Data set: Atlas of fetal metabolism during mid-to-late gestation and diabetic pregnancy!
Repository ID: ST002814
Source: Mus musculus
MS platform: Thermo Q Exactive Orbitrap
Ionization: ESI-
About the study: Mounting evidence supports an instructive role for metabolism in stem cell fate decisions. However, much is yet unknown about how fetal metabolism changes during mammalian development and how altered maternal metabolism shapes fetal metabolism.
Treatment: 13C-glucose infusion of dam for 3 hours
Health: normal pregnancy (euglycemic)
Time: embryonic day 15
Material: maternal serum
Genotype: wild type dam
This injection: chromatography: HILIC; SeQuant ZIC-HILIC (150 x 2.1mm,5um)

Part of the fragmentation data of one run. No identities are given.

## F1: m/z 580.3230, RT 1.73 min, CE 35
m/z: 279.232 152.994 78.957 124.999 180.018 433.234 96.968 179.010 111.955 221.154 171.005 293.248 238.084 181.026
rel_int: 100 91 36 17 7 5 5 4 4 4 4 3 3 3

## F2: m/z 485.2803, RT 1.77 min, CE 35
m/z: 485.280 53.921 53.918 469.250
rel_int: 100 5 1 1

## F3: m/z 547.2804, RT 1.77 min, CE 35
m/z: 485.280 53.921
rel_int: 100 5

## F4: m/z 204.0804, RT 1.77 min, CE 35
m/z: 177.091 202.065 160.955 204.078 147.031 137.864 67.052
rel_int: 100 55 36 12 11 6 5

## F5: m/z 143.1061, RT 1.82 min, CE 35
m/z: 143.106 83.048
rel_int: 100 1

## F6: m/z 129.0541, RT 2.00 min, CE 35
m/z: 129.054 68.994 85.028 58.992
rel_int: 100 14 11 10

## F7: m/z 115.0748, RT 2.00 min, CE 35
m/z: 115.075 68.994 71.012
rel_int: 100 1 1

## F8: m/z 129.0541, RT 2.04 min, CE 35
m/z: 85.064 59.012 87.044
rel_int: 100 16 4

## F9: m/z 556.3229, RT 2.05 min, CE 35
m/z: 255.232 152.994 78.957 124.999 180.018 409.234 96.968 179.010 111.955 464.276 163.015 110.984 136.999 151.015
rel_int: 100 70 35 22 10 7 6 5 4 4 4 3 3 3

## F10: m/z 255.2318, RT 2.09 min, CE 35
m/z: 255.232 255.277 255.137 255.109 255.202
rel_int: 100 1 1 1 1

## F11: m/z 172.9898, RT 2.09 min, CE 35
m/z: 93.033 172.990 79.956 94.036
rel_int: 100 62 13 5

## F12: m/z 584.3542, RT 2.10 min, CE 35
m/z: 283.263 152.994 78.957 124.999 180.018 96.968 437.265 111.955 179.010 163.015 110.984 238.084 492.308 151.015
rel_int: 100 69 36 24 9 6 6 5 4 4 4 3 3 3

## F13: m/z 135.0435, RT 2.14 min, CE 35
m/z: 135.044 91.054 108.020 92.057 107.049
rel_int: 100 49 5 3 2

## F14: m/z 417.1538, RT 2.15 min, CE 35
m/z: 135.043
rel_int: 100

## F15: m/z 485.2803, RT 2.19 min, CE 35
m/z: 485.281 53.921 53.918
rel_int: 100 5 1

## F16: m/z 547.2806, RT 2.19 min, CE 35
m/z: 485.280 53.921
rel_int: 100 5

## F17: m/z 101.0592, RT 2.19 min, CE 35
m/z: 101.059 56.994 60.992 73.028
rel_int: 100 18 11 1

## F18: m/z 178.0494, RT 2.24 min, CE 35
m/z: 148.999 134.059 178.049 78.957 135.063
rel_int: 100 80 36 20 4

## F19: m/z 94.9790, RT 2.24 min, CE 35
m/z: 76.968 94.979
rel_int: 100 76

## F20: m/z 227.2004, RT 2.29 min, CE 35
m/z: 227.200 209.165
rel_int: 100 4

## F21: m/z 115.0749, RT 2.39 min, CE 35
m/z: 115.075 71.012 68.994 58.028 90.912
rel_int: 100 8 2 1 1

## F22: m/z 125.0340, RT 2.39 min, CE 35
m/z: 125.034 81.033 83.990 97.064
rel_int: 100 6 5 4

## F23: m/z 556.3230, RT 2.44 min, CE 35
m/z: 255.232 152.994 78.957 124.999 180.018 409.234 96.968 163.015 111.955 179.010 464.276 110.984 151.015 171.005
rel_int: 100 67 36 23 9 7 6 5 4 4 4 3 3 3

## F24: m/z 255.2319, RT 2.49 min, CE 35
m/z: 255.232 255.348 255.288 255.130
rel_int: 100 1 1 1

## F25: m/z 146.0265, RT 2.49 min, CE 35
m/z: 87.043 87.007 72.991 85.028 75.007 50.904
rel_int: 100 74 65 51 39 26

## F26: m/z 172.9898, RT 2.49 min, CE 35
m/z: 93.033 172.990 79.956 94.036 93.009
rel_int: 100 64 14 3 2

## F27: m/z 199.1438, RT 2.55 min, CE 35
m/z: 181.133 119.049 128.995 182.136 199.144 58.992 68.994
rel_int: 100 21 11 4 3 3 2

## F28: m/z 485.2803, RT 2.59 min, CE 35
m/z: 485.280 53.921 53.918 469.250
rel_int: 100 5 1 1

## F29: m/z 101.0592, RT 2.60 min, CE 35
m/z: 101.059 56.994 60.992 73.028 57.033 61.987 99.040 99.139
rel_int: 100 32 16 2 1 1 1 1

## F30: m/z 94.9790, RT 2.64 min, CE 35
m/z: 76.968 94.979
rel_int: 100 66

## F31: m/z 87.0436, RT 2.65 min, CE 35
m/z: 87.044 87.064 87.020 87.007
rel_int: 100 2 2 1

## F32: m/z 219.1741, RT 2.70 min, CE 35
m/z: 219.174 91.021 87.007
rel_int: 100 1 1

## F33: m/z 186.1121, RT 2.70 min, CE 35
m/z: 125.096 186.112 107.049 79.956 74.023 142.122 97.064 80.964 142.064 114.091 125.059 168.101 123.080 126.099
rel_int: 100 73 64 20 8 7 6 5 4 3 3 2 2 2

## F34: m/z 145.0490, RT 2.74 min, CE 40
m/z: 87.007 71.049 85.028 59.012 57.033 83.049 134.839 71.012 67.063 72.991 77.941 68.994
rel_int: 100 93 49 49 41 40 38 36 36 35 34 28

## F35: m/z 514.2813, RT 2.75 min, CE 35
m/z: 514.282 57.836 279.011 97.066 87.212 100.199 66.331 53.416 69.732 71.651
rel_int: 100 18 17 17 17 16 15 14 13 12

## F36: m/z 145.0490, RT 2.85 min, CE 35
m/z: 85.028 102.054 59.012 139.053 72.991 73.994 54.053 87.008 69.033
rel_int: 100 76 71 69 68 64 62 61 52

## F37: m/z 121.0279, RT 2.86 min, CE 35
m/z: 121.028 93.033 94.991 115.923
rel_int: 100 13 3 3

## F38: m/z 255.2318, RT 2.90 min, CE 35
m/z: 255.232 255.087 255.120 255.160
rel_int: 100 2 1 1

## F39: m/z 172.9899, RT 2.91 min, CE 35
m/z: 93.033 172.990 79.956 154.946 94.036
rel_int: 100 66 15 5 3

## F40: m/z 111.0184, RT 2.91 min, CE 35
m/z: 111.018 100.950 69.954 54.029
rel_int: 100 2 2 2

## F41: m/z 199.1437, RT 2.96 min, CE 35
m/z: 181.133 128.995 68.994 58.992 119.048 146.986 97.999 129.999 182.136 155.070 57.974 79.956 120.052 166.991
rel_int: 100 92 26 18 17 13 7 4 4 3 3 3 3 2

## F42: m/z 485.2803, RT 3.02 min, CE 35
m/z: 485.280 53.921 53.919 469.251
rel_int: 100 4 1 1

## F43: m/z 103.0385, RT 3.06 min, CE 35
m/z: 103.038 57.033 60.008 59.012 101.023 85.028
rel_int: 100 47 4 3 3 2

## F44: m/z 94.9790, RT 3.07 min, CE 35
m/z: 76.968 94.979
rel_int: 100 58

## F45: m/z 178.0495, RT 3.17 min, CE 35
m/z: 134.059 178.049 149.000 60.992 107.048 135.063 106.040 108.020 92.049 80.964 78.957 169.871
rel_int: 100 48 25 11 7 7 5 5 4 4 4 4

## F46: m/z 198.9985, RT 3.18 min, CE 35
m/z: 128.995 181.133 68.994 58.992 146.986 119.049 97.999 141.029 111.080 57.974
rel_int: 100 43 26 21 12 6 2 2 2 2

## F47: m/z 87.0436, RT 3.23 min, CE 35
m/z: 87.044 59.012
rel_int: 100 1

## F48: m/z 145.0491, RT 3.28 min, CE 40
m/z: 59.012 85.028 71.012 68.994 137.931 142.171 50.933
rel_int: 100 51 37 37 31 31 24

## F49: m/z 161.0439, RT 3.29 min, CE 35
m/z: 119.049 136.005 96.964 80.964 120.044 68.994 140.979 82.032 63.962
rel_int: 100 96 83 83 67 55 54 54 48

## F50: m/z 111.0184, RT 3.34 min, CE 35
m/z: 111.018 83.012 67.017 73.044 83.048 60.027
rel_int: 100 2 1 1 1 1

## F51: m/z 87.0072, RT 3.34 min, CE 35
m/z: 87.007 59.012 78.957
rel_int: 100 8 3

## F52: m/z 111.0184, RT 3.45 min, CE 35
m/z: 68.994 69.033 85.028 98.875 101.893
rel_int: 100 25 15 9 6

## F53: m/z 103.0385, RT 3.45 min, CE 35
m/z: 103.038 57.033 59.012 60.008 85.028 101.023
rel_int: 100 54 5 3 3 2

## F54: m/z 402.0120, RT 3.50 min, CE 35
m/z: 212.001 80.964 79.956 132.044
rel_int: 100 23 17 7

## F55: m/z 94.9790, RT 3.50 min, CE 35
m/z: 76.968 94.979
rel_int: 100 55

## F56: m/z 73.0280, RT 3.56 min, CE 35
m/z: 73.028 72.992
rel_int: 100 1

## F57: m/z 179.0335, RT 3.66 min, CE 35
m/z: 151.015 163.038 62.963 135.043 119.049 72.992 108.044 152.019 174.158 137.095
rel_int: 100 58 52 38 20 13 5 4 3 2

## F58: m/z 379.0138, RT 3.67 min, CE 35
m/z: 89.023 117.018 59.012 71.012 135.028 78.957 72.991 161.008 166.053 89.001 166.016 89.047
rel_int: 100 37 30 17 4 4 3 3 2 2 2 2

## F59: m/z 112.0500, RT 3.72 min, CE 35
m/z: 112.050 68.994 110.035 85.028
rel_int: 100 4 1 1

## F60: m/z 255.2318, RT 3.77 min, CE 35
m/z: 255.232 255.337
rel_int: 100 1

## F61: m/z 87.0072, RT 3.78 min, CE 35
m/z: 87.007 59.012 59.984 64.993 62.932
rel_int: 100 12 4 3 3

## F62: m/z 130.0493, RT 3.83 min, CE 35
m/z: 88.039 58.028 130.049 89.042 74.023 88.017 86.031 87.044
rel_int: 100 23 13 4 3 2 2 2

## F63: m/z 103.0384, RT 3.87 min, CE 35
m/z: 59.012 103.038 57.033
rel_int: 100 26 2

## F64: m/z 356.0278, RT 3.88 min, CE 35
m/z: 166.016 79.956
rel_int: 100 4

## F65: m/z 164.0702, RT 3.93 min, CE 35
m/z: 147.044 164.070 72.008 148.047 121.028 119.049 103.053
rel_int: 100 53 33 5 4 3 2

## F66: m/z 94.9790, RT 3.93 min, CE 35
m/z: 76.968 94.979
rel_int: 100 51

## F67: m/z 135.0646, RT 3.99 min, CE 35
m/z: 87.044 85.028 135.065 69.033 71.012 55.017 109.941 88.047 75.007
rel_int: 100 15 14 10 9 7 6 3 3

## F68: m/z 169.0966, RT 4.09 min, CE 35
m/z: 169.097 125.095 142.122 71.012 123.055 81.952 151.050 81.888
rel_int: 100 9 6 5 5 4 4 3

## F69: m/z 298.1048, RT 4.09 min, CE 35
m/z: 298.105 180.042 130.086 280.902 174.104 112.103 214.914 279.906 78.958 61.987 69.920
rel_int: 100 61 13 6 4 2 2 2 2 1 1

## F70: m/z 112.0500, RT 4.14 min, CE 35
m/z: 112.050 68.994 58.028 99.038 61.970
rel_int: 100 6 1 1 1

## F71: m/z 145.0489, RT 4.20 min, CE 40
m/z: 59.012 85.028 120.065 87.007 70.028 72.991 129.017 71.001 68.994 77.986 71.012
rel_int: 100 73 48 41 23 19 16 14 14 13 13

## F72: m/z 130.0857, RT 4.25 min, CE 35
m/z: 130.086 88.039 58.028
rel_int: 100 4 1

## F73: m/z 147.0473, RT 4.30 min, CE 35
m/z: 85.028 59.012 72.992 120.065 87.007 129.018 70.028 71.012 103.058 124.831 65.971
rel_int: 100 69 63 47 45 21 18 17 17 12 11

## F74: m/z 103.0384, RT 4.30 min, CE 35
m/z: 59.012 103.038 73.028
rel_int: 100 28 21

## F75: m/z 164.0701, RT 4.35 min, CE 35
m/z: 147.044 164.070 72.008 121.028 148.047 119.049
rel_int: 100 52 33 12 6 2

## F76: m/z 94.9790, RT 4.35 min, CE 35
m/z: 76.968 94.979
rel_int: 100 51

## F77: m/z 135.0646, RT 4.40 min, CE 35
m/z: 87.044 85.028 135.065 69.033 71.012 55.017 109.940 94.979 88.047 87.021
rel_int: 100 16 14 10 8 6 3 2 2 2

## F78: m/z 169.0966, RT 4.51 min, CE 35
m/z: 169.097 130.086 125.096 94.979 71.012 142.122 99.043 81.952 140.071 66.033
rel_int: 100 29 7 7 6 5 3 3 2 2

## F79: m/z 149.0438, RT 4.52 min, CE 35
m/z: 75.007 149.044 72.992 131.034 63.961 121.028 59.012 73.023 71.012
rel_int: 100 79 15 14 9 5 4 4 4

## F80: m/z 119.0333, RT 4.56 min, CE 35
m/z: 119.033 72.992 75.007 73.028 71.012
rel_int: 100 95 23 8 2

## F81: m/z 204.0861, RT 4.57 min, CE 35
m/z: 60.992 58.028 118.029 158.060 164.070 162.077 142.086 204.086 186.077
rel_int: 100 7 5 5 5 4 3 3 3

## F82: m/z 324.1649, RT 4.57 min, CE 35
m/z: 130.086 130.040
rel_int: 100 3

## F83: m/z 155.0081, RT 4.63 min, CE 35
m/z: 111.018 112.022
rel_int: 100 16

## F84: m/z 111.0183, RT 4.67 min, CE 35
m/z: 111.018 67.029 61.073
rel_int: 100 5 3

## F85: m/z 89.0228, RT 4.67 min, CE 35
m/z: 89.023 71.012 87.007 53.028
rel_int: 100 3 2 1

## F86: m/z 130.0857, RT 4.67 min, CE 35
m/z: 130.086 84.080
rel_int: 100 1

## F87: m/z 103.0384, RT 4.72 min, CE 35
m/z: 59.012 59.024 103.038 73.028 57.033 60.007
rel_int: 100 56 32 27 3 2

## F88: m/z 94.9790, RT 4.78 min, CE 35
m/z: 76.968 94.979
rel_int: 100 49

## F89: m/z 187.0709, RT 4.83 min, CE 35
m/z: 125.070 127.050 145.060 58.028 187.071 169.060 128.034 101.070 115.019 143.081 126.074 128.053 146.064 83.060
rel_int: 100 84 83 34 29 17 15 13 12 7 5 4 3 3

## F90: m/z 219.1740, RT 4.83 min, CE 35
m/z: 219.174 157.075
rel_int: 100 2

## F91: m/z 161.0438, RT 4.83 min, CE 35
m/z: 147.044 72.008 101.023 96.965 75.007 61.987 73.028 119.049 145.049 106.029 71.012
rel_int: 100 33 9 8 7 7 5 4 4 3 3
